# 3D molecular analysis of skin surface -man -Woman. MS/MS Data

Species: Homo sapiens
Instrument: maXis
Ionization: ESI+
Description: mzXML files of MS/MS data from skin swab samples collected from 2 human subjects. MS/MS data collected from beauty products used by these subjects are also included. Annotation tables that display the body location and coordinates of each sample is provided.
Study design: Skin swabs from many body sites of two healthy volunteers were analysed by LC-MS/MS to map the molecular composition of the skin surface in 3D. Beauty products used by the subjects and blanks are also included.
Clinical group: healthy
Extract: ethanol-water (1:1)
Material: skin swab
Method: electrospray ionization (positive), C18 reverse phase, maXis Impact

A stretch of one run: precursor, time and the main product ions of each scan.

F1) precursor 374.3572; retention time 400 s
**above 70% of base peak** 374.3620
**10-30%** 163.0705, 281.7350, 283.2639, 356.3533, 372.1714, 372.3529
**below 10%** 144.0128, 163.0070, 181.1573, 219.2721, 224.0772, 227.0590, 246.2344, 258.8186, 260.2198, 264.2390, 291.1160, 292.0030, 295.2225, 304.1776, 309.3264, 314.3383, 317.1642, 322.3283, 333.2975, 334.2102, 335.1752, 337.3139, 338.3411, 339.7308, 353.0736, 355.3286, 357.3500, 372.2710, 372.3023

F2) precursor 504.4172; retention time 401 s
**above 70% of base peak** 311.2970, 407.3254
**30-70%** 125.0615, 134.1095, 143.1066, 145.8891, 147.1201, 175.1248, 176.9996, 187.7883, 191.1801, 227.1302, 245.0583, 265.2980, 300.3022, 312.2917, 313.2661, 313.2880, 314.2643, 318.9959, 329.0380, 368.1498, 371.1691, 384.4305, 409.3488, 415.2047, 425.3565, 429.3064, 443.8825, 448.9795, 455.3279, 466.3127, 483.4182, 487.2989, 501.3308, 502.3162

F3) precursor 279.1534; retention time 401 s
**above 70% of base peak** 149.0231
**30-70%** 279.1532
**10-30%** 109.1077, 121.0236, 123.0773, 139.1462, 150.0323, 245.2274, 277.1800
**below 10%** 117.9322, 135.0770, 149.1429, 167.0313, 223.1025, 261.1549

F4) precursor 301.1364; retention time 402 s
**above 70% of base peak** 301.1397
**10-30%** 95.0845, 100.1179, 120.0120, 202.0355, 215.1917, 221.1063, 223.2305, 225.1557, 233.9488, 235.1467, 239.1312, 258.8092, 266.8859, 284.1357, 285.2103, 285.2977
**below 10%** 162.0936, 234.9240, 270.1604

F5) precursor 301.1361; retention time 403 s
**above 70% of base peak** 301.1405
**30-70%** 146.9272, 257.1373
**10-30%** 181.1521, 211.2161, 238.0153, 258.2524, 262.9305, 282.0427, 285.2373, 299.1584
**below 10%** 129.0776

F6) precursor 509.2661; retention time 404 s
**above 70% of base peak** 429.3174
**10-30%** 255.2291, 429.1295, 430.3175, 431.3092, 507.1953, 507.3195, 507.4304
**below 10%** 88.1026, 133.0882, 200.8717, 210.9645, 233.0668, 235.1284, 245.1988, 269.9839, 310.1989, 313.2915, 329.2442, 347.1896, 373.7431, 383.1636, 407.3382, 409.2646, 422.3492, 439.1529, 445.2889, 455.3793, 455.4302, 485.8066, 488.3940, 491.3499, 493.3139, 495.3242, 495.3844, 506.3071

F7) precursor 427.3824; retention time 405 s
**above 70% of base peak** 324.3248
**30-70%** 427.3877
**10-30%** 99.0454, 105.0689, 139.0101, 201.0634, 241.1916, 313.1610, 321.1860, 325.3265, 378.6612, 410.3160, 411.8737, 418.2888
**below 10%** 95.0825, 99.0612, 126.1390, 127.8481, 233.8848, 266.8760, 271.2181, 283.1836, 308.8122, 309.0815, 309.2713, 324.9173, 326.8251, 346.9373, 359.2037, 365.1468, 388.1352, 393.6917, 401.6577, 415.2414, 425.2417, 425.3526

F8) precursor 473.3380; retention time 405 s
**above 70% of base peak** 473.3447
**10-30%** 469.5463, 470.9361, 471.6836
**below 10%** 91.0600, 149.0968, 167.1060, 251.0457, 266.0865, 267.1525, 304.3028, 309.1900, 337.2336, 341.1706, 369.1436, 371.3342, 380.8060, 384.1692, 401.1592, 407.2014, 408.7572, 415.9068, 431.3256, 437.9398, 439.2236, 456.3692, 457.3647, 459.3035, 459.5638, 469.2229, 471.3405

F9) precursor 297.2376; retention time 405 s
**above 70% of base peak** 169.1211, 279.2346
**30-70%** 158.9590, 159.1197, 252.2361, 261.2214, 297.2415
**10-30%** 82.0002, 96.0866, 124.1152, 128.1138, 135.1187, 137.1344, 139.1157, 142.9924, 151.1085, 153.1535, 155.1403, 163.1443, 173.1393, 181.1574, 189.1245, 209.1563, 233.2247, 236.8283, 239.1434, 242.1941, 243.2050, 251.2392, 254.9365, 257.1468, 257.2489, 267.1492, 272.0381, 277.2166, 280.2471

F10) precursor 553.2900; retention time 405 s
**above 70% of base peak** 473.3458
**30-70%** 474.3467
**10-30%** 473.4013, 475.3632, 551.3575
**below 10%** 94.0721, 100.9721, 171.0580, 190.1331, 193.1198, 215.0749, 242.1167, 260.2488, 315.2319, 337.9577, 381.0624, 391.2076, 411.8939, 425.0242, 448.0776, 452.1991, 470.7331, 472.8601, 473.2571, 473.4446, 473.9861, 477.7113, 487.1585, 508.3387, 528.0150, 535.3212, 537.3585, 537.4047, 543.1877, 550.3456, 551.2051

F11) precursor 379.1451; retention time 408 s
**above 70% of base peak** 135.0446, 177.1055, 281.1840, 289.2038, 291.6902, 342.2116, 355.2010, 364.3093
**30-70%** 155.1030, 189.7791, 199.1656, 291.3503, 296.9143, 297.2951, 298.9344, 302.7491, 337.1128, 339.2174, 359.8262, 363.3034, 363.9153, 365.3025, 371.2151, 377.2254, 377.2584, 377.3143
**10-30%** 318.2923

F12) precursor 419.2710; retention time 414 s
**above 70% of base peak** 417.3742, 419.2759
**10-30%** 132.1043, 311.2974, 312.3009, 416.3736
**below 10%** 95.0825, 107.0468, 133.1018, 147.0332, 170.1038, 210.1036, 219.0863, 238.8755, 248.1651, 257.2423, 263.2110, 265.0256, 266.1739, 285.1764, 303.6778, 313.2910, 326.6953, 329.1900, 334.2028, 352.4230, 371.2150, 372.2396, 380.2140, 384.2430, 384.9144, 398.2620, 404.2583, 410.8238, 416.0303, 417.2592

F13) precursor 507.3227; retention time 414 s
**above 70% of base peak** 507.3288
**10-30%** 188.1007, 298.1674, 309.2690, 323.2616, 468.2831, 504.4306, 505.3154, 505.7120, 505.8105
**below 10%** 123.0861, 142.0679, 227.1729, 235.1434, 243.1210, 254.1392, 264.1612, 279.7140, 311.3002, 315.9777, 318.9176, 334.3884, 363.6761, 383.1942, 392.2276, 408.8293, 417.2551, 423.3350, 470.8018, 473.3576, 475.2302, 475.3061, 476.2504, 482.5607, 505.4286

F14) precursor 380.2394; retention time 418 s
**above 70% of base peak** 380.2421
**10-30%** 377.2430
**below 10%** 75.0438, 123.9020, 133.0877, 179.1878, 213.1607, 229.8561, 266.1700, 277.0997, 290.1922, 296.6838, 307.2741, 315.1814, 327.1912, 337.1887, 341.2095, 348.7142, 355.7142, 359.2176, 363.2464, 365.7011, 366.2189, 369.2686, 369.7548, 372.2003, 376.8263, 377.7232, 377.7774, 378.2766, 378.3347

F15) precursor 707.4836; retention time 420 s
**above 70% of base peak** 707.4929
**below 10%** 149.0968, 189.0533, 224.1354, 233.0697, 294.9287, 311.3040, 329.2043, 361.2248, 363.2059, 366.2849, 367.1540, 388.2450, 414.9900, 430.3713, 433.1899, 465.3593, 466.2829, 469.3437, 472.9035, 477.2634, 485.1793, 513.6254, 531.2535, 554.1765, 598.0532, 608.3234, 615.4081, 649.4416, 665.4001, 676.8979, 683.8339, 688.4166, 703.5494, 705.4073, 705.4829

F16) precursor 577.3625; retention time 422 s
**above 70% of base peak** 575.4123
**below 10%** 111.0477, 163.0756, 189.0560, 207.0538, 208.0058, 221.0825, 234.0795, 251.0866, 257.0445, 287.1461, 289.1767, 297.2368, 305.1715, 339.2578, 356.9738, 383.0034, 386.1847, 387.2180, 390.2357, 479.1652, 513.2281, 525.6071, 533.3310, 535.1321, 538.1937, 539.3903, 541.3428, 558.3776, 562.4061, 565.0477, 572.3859, 575.1224, 575.3363

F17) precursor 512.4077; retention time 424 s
**above 70% of base peak** 495.3864
**30-70%** 327.2018
**10-30%** 89.0598, 117.0908, 133.0849, 134.0935, 165.0310, 169.1915, 177.1091, 201.7753, 221.1333, 225.1557, 243.1678, 244.1713, 258.2459, 265.1750, 269.1864, 271.1919, 283.1736, 301.2756, 345.3093, 351.2884, 386.1771, 401.4623, 429.2242, 431.2595, 455.3366, 486.3593, 493.5803, 496.2104, 496.3650, 496.4013, 497.3461, 497.4260, 509.3310, 509.3625

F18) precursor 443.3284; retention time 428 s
**above 70% of base peak** 443.3342
**below 10%** 125.0660, 163.1163, 183.1290, 207.1913, 251.2633, 253.2960, 267.2109, 269.2254, 277.7569, 282.2297, 283.0797, 285.1866, 299.2580, 301.7422, 325.3109, 326.3035, 327.3109, 341.1999, 354.3351, 361.1754, 384.3056, 388.1389, 401.2348, 409.7234, 413.2764, 418.2032, 418.7202, 423.2931, 437.2526, 440.3189, 441.1652, 441.3216

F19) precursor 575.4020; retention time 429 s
**above 70% of base peak** 234.1339, 239.7558, 255.2188, 309.1998, 365.1308, 375.2018, 377.2016, 393.3079, 423.7563, 442.2688, 479.7440, 500.3589, 510.2825, 573.2982, 573.3683
**30-70%** 238.0515, 295.2015, 313.3153, 325.1874, 356.2140, 358.0157, 490.1404, 502.3153, 512.2808, 517.3658, 527.2319, 554.3110, 572.2183, 573.8192

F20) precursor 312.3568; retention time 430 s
**above 70% of base peak** 107.0509, 144.0892, 170.9850, 248.1150, 276.1239, 281.1606, 287.8750, 293.2900, 296.2116, 309.8201, 310.1354
**30-70%** 80.9474, 139.0780, 207.2199, 239.2325, 248.9528, 295.2601, 310.2546
**10-30%** 125.1238

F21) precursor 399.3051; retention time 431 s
**above 70% of base peak** 399.3071
**10-30%** 311.2931
**below 10%** 156.1583, 180.0605, 182.2169, 208.1320, 208.8361, 211.7889, 238.1747, 240.2372, 245.1580, 259.1452, 283.2604, 309.8796, 312.2953, 313.9255, 326.6953, 330.7080, 332.1103, 333.9118, 339.2467, 356.9136, 358.7698, 361.2169, 380.3242, 388.3820, 394.0469, 397.2260

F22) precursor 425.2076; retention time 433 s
**above 70% of base peak** 425.2139
**10-30%** 385.1725
**below 10%** 107.0883, 147.8554, 185.0197, 191.0211, 199.0847, 230.1442, 253.2492, 269.2294, 271.1466, 282.1369, 289.1674, 292.1229, 311.2451, 311.8458, 316.1380, 317.6899, 327.3695, 332.0932, 338.3392, 352.0656, 365.1876, 366.2477, 384.7751, 386.1847, 387.1719, 406.3794, 407.2747, 407.3470, 409.3057, 419.3163, 421.1809, 423.2793, 423.3118, 423.3650

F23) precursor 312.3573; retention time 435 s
**above 70% of base peak** 149.0679, 157.1003, 236.8471, 250.2584, 276.3165, 310.1819, 310.6833
**30-70%** 111.1192, 133.0907, 156.1164, 238.7931, 241.3002, 256.0122, 296.8636

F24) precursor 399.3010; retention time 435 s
**above 70% of base peak** 311.2929
**30-70%** 114.0866, 312.2987, 360.7036, 377.2225
**10-30%** 117.1082, 134.0568, 137.0764, 190.8285, 255.2453, 266.1844, 281.1680, 283.2595, 296.3049, 313.3095, 325.6538, 358.9366, 361.2633, 370.0742, 379.1733, 384.1465, 397.1437, 397.2627, 397.3143, 397.3421

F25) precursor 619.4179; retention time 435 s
**above 70% of base peak** 99.0515, 178.1113, 242.9293, 327.1785, 365.2768, 411.3173, 425.2959, 461.3542, 501.2741, 528.5969, 553.4515, 579.8782, 596.8137, 616.4829, 617.4376, 617.5292
**30-70%** 123.1505, 147.0819, 234.1166, 251.1597, 266.1487, 274.8857, 287.1435, 290.1734, 309.1731, 333.2039, 404.8920, 432.5218, 443.2129, 465.3644, 513.3105, 599.4326, 605.4120, 617.3018, 617.4009, 617.8063

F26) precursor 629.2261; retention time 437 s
**above 70% of base peak** 194.1252, 222.9303, 254.1395, 279.2153, 355.1827, 437.3176, 456.8203, 581.8201, 598.6960, 607.9064, 626.5381
**30-70%** 151.1184, 182.1124, 183.1156, 231.2078, 231.9317, 247.2507, 309.6873, 319.3767, 365.1280, 371.2769, 413.2644, 414.4348, 428.3629, 433.3785, 468.3268, 491.3190, 564.2916, 588.6768, 609.5613, 611.3711, 614.4459, 627.2856, 627.3553, 627.3914, 627.4501

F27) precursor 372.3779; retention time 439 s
**above 70% of base peak** 354.3777
**30-70%** 208.1411
**10-30%** 144.0656, 201.9735, 222.7493, 233.2858, 245.1055, 263.2374, 268.2634, 272.2520, 276.9254, 282.2503, 303.2001, 308.0087, 310.9077, 311.2834, 312.2991, 315.3737, 324.3583, 325.3484, 335.2560, 335.2924, 336.6532, 338.1888, 342.3007, 355.3106, 355.3712, 356.7678, 357.3846, 361.3236, 370.2878, 370.3577

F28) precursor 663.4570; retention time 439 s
**above 70% of base peak** 663.4668
**10-30%** 227.9480, 237.1320, 318.1687, 326.8760, 337.0995, 337.2941, 365.2006, 387.2265, 392.2600, 427.1819, 434.7224, 495.1962, 561.8456, 562.3364, 622.3062, 623.4437, 646.4785, 660.8284, 661.4453, 661.7343
**below 10%** 124.8282, 242.1542, 255.1244, 263.2051, 279.1590, 342.2418, 348.2961, 355.2768, 388.2377, 436.3341, 477.3945, 637.4567, 660.2861, 660.8796, 661.9289

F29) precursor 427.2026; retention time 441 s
**above 70% of base peak** 311.2928, 425.2943
**30-70%** 121.1029, 126.0969, 142.9404, 187.0179, 198.7845, 202.9311, 229.8455, 250.0793, 316.1666, 352.1405, 366.1489, 383.2191, 385.1893, 407.3553, 409.3100, 412.3235, 419.1943, 425.3589
**10-30%** 136.9298, 265.2633, 380.8305, 393.3574, 395.3019, 408.3522, 411.3138, 411.3703, 412.2346, 423.7012, 424.2545, 425.2195

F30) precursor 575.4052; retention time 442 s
**above 70% of base peak** 397.3555
**30-70%** 102.0270, 165.0977, 233.2189, 267.1755, 289.0926, 303.1688, 303.1930, 313.2740, 321.1971, 398.3501, 470.2975, 573.4349
**10-30%** 133.1021, 146.0216, 149.1334, 157.0477, 256.1649, 323.1512, 325.2011, 357.6930, 396.2078, 397.0998, 411.3331, 447.3242, 455.4432, 469.3743, 489.8601, 495.3600, 537.4191, 544.1675, 547.2176, 558.3267, 567.5163, 573.3403, 573.3774
